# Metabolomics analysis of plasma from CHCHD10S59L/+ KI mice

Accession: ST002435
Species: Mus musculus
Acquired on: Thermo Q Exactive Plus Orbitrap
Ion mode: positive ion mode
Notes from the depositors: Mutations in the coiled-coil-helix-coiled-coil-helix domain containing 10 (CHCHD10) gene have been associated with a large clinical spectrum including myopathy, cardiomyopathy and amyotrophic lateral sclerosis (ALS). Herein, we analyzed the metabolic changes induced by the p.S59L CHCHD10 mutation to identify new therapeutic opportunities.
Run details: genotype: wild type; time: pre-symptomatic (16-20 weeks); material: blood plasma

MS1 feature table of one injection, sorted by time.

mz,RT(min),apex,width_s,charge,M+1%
240.179,3.08,4.9e5,6,-,-
202.108,3.09,1.0e6,7,-,-
225.069,3.09,4.3e5,7,-,-
210.077,3.09,4.1e5,7,-,-
181.023,3.09,2.8e5,5,-,-
227.103,3.10,2.9e5,7,-,-
59.771,3.10,2.6e5,2,-,-
184.986,3.10,5.7e5,53,-,-
74.097,3.10,1.2e6,6,-,-
114.055,3.10,3.8e5,9,-,-
331.187,3.11,7.6e5,6,-,-
197.129,3.11,5.7e5,7,-,-
238.006,3.11,4.4e5,3,-,-
239.149,3.11,3.9e5,3,-,-
128.062,3.11,3.1e5,3,-,-
137.096,3.11,2.4e5,7,-,-
661.915,3.12,7.4e5,12,-,-
238.000,3.12,5.4e5,1,-,-
120.102,3.12,4.6e5,69,-,-
160.061,3.12,3.0e5,7,-,-
435.396,3.12,2.0e6,12,1,29
335.143,3.12,1.5e6,8,-,-
238.195,3.12,1.0e6,4,-,-
213.160,3.12,9.0e5,7,-,-
130.050,3.12,7.4e5,4,-,-
296.170,3.13,8.7e5,6,-,-
74.061,3.13,8.1e5,12,-,-
156.102,3.13,6.2e5,3,-,-
165.047,3.13,5.2e5,7,-,-
168.039,3.13,4.1e5,9,-,-
229.272,3.13,3.0e5,8,-,-
220.053,3.13,3.0e5,3,-,-
61.041,3.13,1.2e6,10,-,-
141.959,3.13,8.0e5,57,-,-
367.224,3.13,3.9e5,4,-,-
129.070,3.13,3.8e5,6,-,-
242.103,3.14,1.7e6,7,-,-
165.028,3.14,5.9e5,5,-,-
128.062,3.14,4.8e5,6,-,-
240.193,3.14,2.9e5,4,-,-
119.090,3.14,2.5e5,62,-,-
106.087,3.14,1.9e6,41,-,-
221.093,3.14,1.4e6,7,1,12
347.143,3.14,9.0e5,9,-,-
274.188,3.14,5.4e5,6,-,-
118.066,3.14,3.8e5,8,-,-
350.154,3.14,3.3e5,6,-,-
167.007,3.14,3.3e5,3,-,-
98.985,3.14,3.0e5,8,-,-
182.063,3.14,3.0e5,7,-,-
150.059,3.14,8.4e5,5,-,-
159.969,3.14,3.0e5,22,-,-
163.031,3.15,1.2e6,9,-,-
152.026,3.15,1.0e6,7,-,-
192.069,3.15,4.6e5,209,-,-
84.045,3.15,3.8e5,3,-,-
83.061,3.15,1.6e6,17,-,-
86.061,3.15,1.4e6,7,-,-
166.042,3.15,1.4e6,13,-,-
223.989,3.15,8.7e5,126,-,-
128.016,3.15,6.1e5,6,-,-
155.126,3.15,3.4e5,7,-,-
223.090,3.15,3.2e5,6,-,-
238.390,3.15,2.7e5,3,-,-
189.047,3.16,9.1e5,7,1,20
116.062,3.16,3.6e5,2,-,-
740.828,3.16,2.7e5,2,-,-
153.070,3.16,2.6e5,5,-,-
389.154,3.17,3.1e5,7,-,-
164.144,3.17,2.8e5,8,-,-
206.118,3.17,2.6e5,7,-,-
222.086,3.17,2.0e6,7,-,-
210.058,3.17,7.9e5,7,-,-
165.010,3.17,7.9e5,7,-,-
336.146,3.17,3.5e5,8,-,-
154.023,3.17,3.2e5,7,-,-
111.092,3.17,2.8e5,6,-,-
151.116,3.18,9.8e5,5,-,-
191.044,3.18,3.4e5,6,-,-
279.117,3.18,2.8e5,9,-,-
181.060,3.18,1.9e6,7,-,-
661.413,3.18,7.3e5,12,-,-
491.819,3.18,4.3e5,7,-,-
327.009,3.18,2.9e5,53,-,-
525.856,3.18,2.4e5,7,-,-
258.207,3.18,4.2e5,7,-,-
226.144,3.19,4.7e5,37,-,-
169.978,3.19,3.2e5,10,-,-
240.196,3.19,3.1e5,6,-,-
119.090,3.19,2.7e5,2,-,-
329.006,3.19,2.4e5,162,-,-
182.986,3.20,1.4e6,212,-,-
194.118,3.20,7.6e5,220,-,-
389.190,3.20,5.0e5,9,-,-
231.134,3.20,4.5e5,6,-,-
116.062,3.20,4.3e5,2,-,-
108.081,3.20,2.7e5,3,-,-
364.122,3.20,2.4e5,9,-,-
238.198,3.21,9.1e5,6,1,17
508.829,3.21,4.4e5,108,-,-
304.120,3.21,4.0e5,5,-,-
74.097,3.21,1.5e6,6,-,-
185.165,3.22,3.0e5,6,-,-
430.253,3.22,3.1e5,8,-,-
344.182,3.22,3.0e5,5,-,-
353.208,3.22,3.0e5,4,-,-
215.085,3.22,3.5e5,11,-,-
264.171,3.22,3.2e5,9,-,-
409.380,3.23,4.6e5,11,1,32
238.000,3.23,3.6e5,3,-,-
662.415,3.23,2.5e5,6,-,-
303.117,3.23,1.8e6,7,-,-
195.123,3.23,3.6e5,171,-,-
307.128,3.24,5.8e5,7,-,-
254.095,3.25,1.4e6,7,-,-
548.290,3.25,7.6e5,10,1,35
256.092,3.25,4.2e5,8,-,-
83.061,3.26,1.3e6,4,-,-
74.061,3.27,7.4e5,34,-,-
571.431,3.27,2.6e5,15,-,-
227.176,3.28,2.7e5,7,-,-
200.238,3.31,3.7e5,8,-,-
149.108,3.32,6.3e5,10,-,-
61.041,3.33,9.1e5,30,-,-
367.271,3.34,6.6e5,9,-,-
245.096,3.34,2.6e5,14,-,-
277.138,3.36,3.3e5,8,1,21
174.077,3.37,8.3e5,207,-,-
263.122,3.37,3.8e5,9,-,-
205.134,3.38,1.7e6,7,1,14
223.181,3.38,3.2e5,8,-,-
417.243,3.40,6.9e5,9,1,22
393.195,3.43,4.7e5,9,-,-
416.238,3.44,2.6e5,9,-,-
303.117,3.44,6.1e5,8,-,-
609.382,3.45,3.2e5,13,-,-
179.063,3.45,4.0e5,8,-,-
609.883,3.46,2.7e5,13,2,41
265.130,3.46,3.1e5,7,-,-
432.282,3.47,6.8e5,7,1,23
209.055,3.47,4.7e5,10,1,15
244.092,3.47,1.8e6,12,-,-
125.016,3.47,8.9e5,9,-,-
228.098,3.47,5.0e5,7,1,10
225.068,3.47,4.0e5,8,-,-
207.058,3.48,1.4e6,10,-,-
455.190,3.48,9.7e5,5,1,21
308.118,3.48,4.0e5,7,-,-
321.218,3.49,2.5e5,6,-,-
243.098,3.50,7.3e5,9,-,-
105.070,3.51,4.7e5,8,-,-
200.140,3.55,4.4e5,6,1,13
325.213,3.55,4.3e5,5,1,21
157.134,3.55,3.0e5,7,-,-
141.959,3.56,5.1e5,9,-,-
683.427,3.56,4.9e5,14,2,71
221.037,3.56,4.7e5,8,-,-
193.042,3.56,4.6e5,7,-,-
238.063,3.57,2.0e6,8,1,14
253.192,3.57,4.4e5,8,-,-
170.118,3.59,6.5e5,9,-,-
295.203,3.62,2.5e5,6,1,25
307.139,3.63,3.7e5,7,-,-
300.193,3.65,1.0e6,5,1,16
126.067,3.67,1.7e6,6,-,-
235.108,3.69,8.0e5,5,-,-
114.092,3.69,6.0e5,9,-,-
311.107,3.69,4.8e5,7,-,-
88.113,3.69,3.6e5,8,-,-
310.192,3.70,3.7e5,9,-,-
365.154,3.70,5.8e5,7,-,-
254.104,3.71,8.6e5,5,1,8
330.167,3.71,5.6e5,6,-,-
141.959,3.71,4.8e5,6,-,-
160.108,3.76,2.6e5,6,-,-
418.254,3.76,1.0e6,10,1,38
74.061,3.78,6.6e5,2,-,-
86.072,3.78,2.8e5,5,-,-
141.959,3.79,5.5e5,5,-,-
115.064,3.79,1.1e6,6,-,-
61.041,3.79,8.5e5,3,-,-
201.984,3.79,3.8e5,9,-,-
289.047,3.79,2.4e5,5,-,-
83.061,3.80,1.5e6,35,-,-
60.045,3.82,4.0e5,1,-,-
114.092,3.82,6.8e5,9,-,-
74.061,3.83,7.1e5,3,-,-
155.155,3.83,6.3e5,7,1,16
114.080,3.83,3.2e5,3,-,-
273.106,3.84,1.6e6,7,-,-
162.127,3.84,6.3e5,9,-,-
377.154,3.84,5.5e5,15,-,-
125.015,3.84,5.2e5,13,-,-
124.087,3.84,4.7e5,172,-,-
114.054,3.84,3.3e5,2,-,-
375.193,3.84,3.1e5,11,1,28
274.110,3.85,2.6e5,7,-,-
462.243,3.85,2.6e5,8,-,-
114.056,3.86,3.2e5,134,-,-
207.039,3.86,2.7e5,7,-,-
181.042,3.86,2.5e5,7,-,-
205.042,3.86,7.4e5,8,-,-
112.076,3.86,6.3e5,34,-,-
163.031,3.86,5.3e5,8,-,-
236.084,3.86,3.7e5,7,-,-
138.995,3.86,2.8e5,8,-,-
170.118,3.87,6.7e5,9,2,18
448.243,3.87,2.7e5,7,1,27
61.041,3.87,7.7e5,2,-,-
244.191,3.88,2.7e5,8,-,-
195.057,3.88,2.5e5,7,-,-
177.047,3.88,6.1e5,8,-,-
74.061,3.89,7.3e5,1,-,-
631.897,3.89,2.7e5,7,-,-
141.959,3.89,6.6e5,16,-,-
576.322,3.89,5.4e5,8,1,34
393.241,3.89,4.6e5,11,1,27
223.053,3.89,3.3e5,7,-,-
144.066,3.90,2.0e6,87,-,-
86.061,3.90,6.0e5,12,-,-
631.395,3.90,3.0e5,11,1,42
109.102,3.91,2.9e5,112,-,-
151.097,3.91,3.4e5,170,-,-
61.041,3.92,7.9e5,43,-,-
74.061,3.92,6.9e5,2,-,-
217.119,3.93,4.8e5,6,1,10
74.061,3.94,6.3e5,2,-,-
72.082,3.95,4.1e5,52,-,-
476.308,3.96,4.6e5,8,1,26
114.092,4.00,6.3e5,6,-,-
400.117,4.02,1.1e6,54,1,22
705.942,4.04,2.5e5,15,-,-
222.098,4.06,3.4e5,6,-,-
184.064,4.07,5.7e5,5,1,8
60.045,4.07,5.1e5,135,-,-
448.265,4.07,3.1e5,10,1,38
402.214,4.08,1.0e6,5,1,21
74.061,4.08,7.0e5,58,-,-
242.095,4.08,3.3e5,8,-,-
207.058,4.11,3.7e5,11,-,-
360.147,4.11,6.8e5,7,-,-
351.138,4.11,3.0e5,7,-,-
705.440,4.14,3.7e5,14,-,-
258.171,4.15,1.7e6,7,-,-
577.325,4.17,2.8e5,10,-,-
259.174,4.17,2.5e5,6,-,-
264.197,4.18,3.5e5,8,1,21
578.318,4.18,2.4e5,9,1,41
434.249,4.18,1.5e6,10,-,-
86.061,4.18,8.6e5,19,-,-
435.252,4.19,3.9e5,10,-,-
72.082,4.20,4.7e5,11,-,-
576.322,4.21,7.4e5,9,-,-
402.114,4.23,3.9e5,41,-,-
255.098,4.24,1.8e6,8,-,-
195.057,4.25,2.6e5,7,1,16
86.061,4.26,6.3e5,26,-,-
130.050,4.27,2.5e5,3,-,-
130.050,4.30,4.0e5,6,-,-
189.087,4.31,9.9e5,6,-,-
300.291,4.31,9.4e5,10,1,23
229.228,4.32,3.1e5,12,-,-
252.079,4.34,1.2e6,7,-,-
254.077,4.34,4.6e5,6,-,-
430.128,4.34,2.6e5,9,1,21
432.233,4.38,3.8e5,13,1,32
221.111,4.38,3.4e5,10,1,19
175.072,4.38,3.5e5,11,-,-
256.191,4.39,2.6e5,9,-,-
322.222,4.39,4.3e5,6,1,11
316.188,4.41,5.6e5,5,-,-
348.266,4.47,3.1e5,9,1,20
112.076,4.48,6.0e5,21,-,-
383.255,4.48,7.7e5,7,-,-
337.123,4.50,4.4e5,7,1,19
420.233,4.53,7.6e5,10,1,24
72.082,4.54,6.3e5,27,-,-
301.286,4.54,2.6e5,7,-,-
221.129,4.54,2.6e5,8,-,-
114.092,4.60,6.2e5,41,-,-
520.334,4.60,3.7e5,7,1,28
112.076,4.63,5.9e5,13,-,-
120.102,4.63,3.7e5,34,-,-
60.057,4.65,4.2e5,7,-,-
61.041,4.67,6.6e5,4,-,-
414.133,4.67,6.6e5,45,-,-
272.259,4.68,1.7e6,9,1,19
127.026,4.68,8.5e5,7,-,-
127.022,4.68,3.0e5,7,-,-
108.012,4.68,1.2e6,8,-,-
167.049,4.68,7.4e5,7,1,5
303.949,4.68,4.7e5,10,-,-
501.067,4.69,5.4e5,6,-,-
626.083,4.69,4.0e5,6,1,17
376.052,4.69,3.1e5,7,-,-
251.037,4.70,1.1e6,7,-,-
220.968,4.70,3.6e5,17,-,-
429.972,4.70,2.9e5,9,-,-
428.964,4.71,2.9e5,8,-,-
112.076,4.72,5.9e5,10,-,-
61.041,4.72,7.0e5,61,-,-
86.061,4.72,6.2e5,9,-,-
83.061,4.73,1.5e6,132,-,-
114.092,4.75,6.0e5,4,-,-
428.375,4.77,1.1e6,6,1,26
727.955,4.77,2.5e5,10,2,44
74.072,4.80,7.8e5,6,-,-
427.363,4.83,9.9e5,8,-,-
114.067,4.85,5.0e5,11,-,-
86.061,4.86,6.0e5,5,-,-
114.092,4.87,6.1e5,6,-,-
156.102,4.88,3.5e5,8,1,11
112.087,4.89,1.8e6,7,1,6
112.076,4.89,5.8e5,2,-,-
141.959,4.89,5.5e5,50,-,-
131.101,4.90,3.6e5,7,-,-
102.092,4.94,4.0e5,19,-,-
424.343,4.95,1.0e6,7,1,27
373.205,4.97,1.6e6,7,1,25
102.092,4.98,5.5e5,2,1,8
112.076,4.99,5.6e5,3,-,-
141.959,4.99,5.6e5,4,-,-
111.056,5.00,3.8e5,6,-,-
102.092,5.00,5.7e5,2,-,-
114.092,5.01,6.2e5,14,-,-
74.061,5.02,6.7e5,7,-,-
174.149,5.03,4.2e5,6,-,-
59.061,5.04,2.8e5,71,-,-
141.959,5.04,5.7e5,6,-,-
120.102,5.05,3.6e5,7,-,-
140.082,5.06,3.2e5,7,-,-
112.076,5.08,6.3e5,5,-,-
216.069,5.08,4.0e5,6,-,-
398.328,5.13,1.8e6,7,1,25
111.056,5.15,5.8e5,21,-,-
159.158,5.15,5.7e5,7,-,-
242.176,5.16,5.8e5,7,1,17
715.369,5.17,2.5e5,13,1,35
289.101,5.18,3.5e5,7,1,18
321.128,5.19,1.6e6,20,-,-
699.374,5.19,4.1e5,11,-,-
322.131,5.21,3.0e5,19,1,13
271.202,5.21,2.7e5,19,-,-
439.343,5.22,3.4e5,12,1,33
114.067,5.24,5.9e5,17,-,-
267.146,5.26,4.7e5,8,1,15
370.296,5.28,8.3e5,7,-,-
114.067,5.28,5.0e5,12,-,-
99.092,5.30,3.3e5,6,-,-
372.312,5.34,1.8e6,6,1,24
342.140,5.34,1.3e6,17,1,16
102.128,5.34,1.3e6,7,1,8
749.467,5.34,2.8e5,7,-,-
116.082,5.37,2.6e5,6,-,-
346.223,5.39,3.2e5,5,-,-
478.238,5.40,3.6e5,6,1,24
100.076,5.41,4.6e5,179,-,-
275.143,5.42,3.8e5,19,-,-
394.308,5.42,3.1e5,11,1,25
297.182,5.43,2.8e5,6,-,-
124.087,5.45,4.5e5,39,-,-
146.093,5.45,1.4e6,5,1,6
132.066,5.46,3.1e5,59,-,-
151.116,5.47,9.3e5,173,-,-
120.102,5.47,3.7e5,19,-,-
134.118,5.51,5.6e5,8,-,-
267.117,5.52,1.8e6,4,1,12
192.123,5.54,3.2e5,8,1,9
120.102,5.57,3.8e5,25,-,-
106.087,5.58,1.9e6,175,-,-
112.076,5.58,6.5e5,33,-,-
114.092,5.58,6.2e5,50,-,-
144.983,5.62,7.6e5,137,-,-
167.093,5.63,5.2e5,1,-,-
344.280,5.65,5.4e5,5,1,24
74.061,5.67,7.5e5,56,-,-
102.092,5.69,4.5e5,62,1,7
281.187,5.70,2.8e5,7,-,-
141.959,5.73,6.2e5,50,-,-
115.124,5.74,3.2e5,117,-,-
61.041,5.75,5.4e5,9,-,-
771.982,5.79,2.7e5,5,2,49
234.124,5.80,2.6e5,4,1,16
98.097,5.82,4.4e5,7,-,-
116.107,5.82,1.0e6,7,1,7
287.234,5.82,5.5e5,4,1,17
771.480,5.82,2.8e5,7,-,-
104.071,5.85,3.1e5,22,-,-
112.076,5.87,7.1e5,24,-,-
61.041,5.89,5.1e5,5,-,-
681.497,5.91,3.3e5,3,2,82
59.061,5.92,3.1e5,29,-,-
86.061,5.94,6.5e5,63,-,-
100.113,5.95,2.6e5,65,-,-
132.081,5.96,4.4e5,4,1,9
118.066,5.97,1.2e6,4,1,11
159.092,5.97,9.3e5,3,-,-
144.081,5.97,8.5e5,4,1,11
130.066,5.97,6.3e5,4,1,11
226.144,5.97,5.4e5,35,1,20
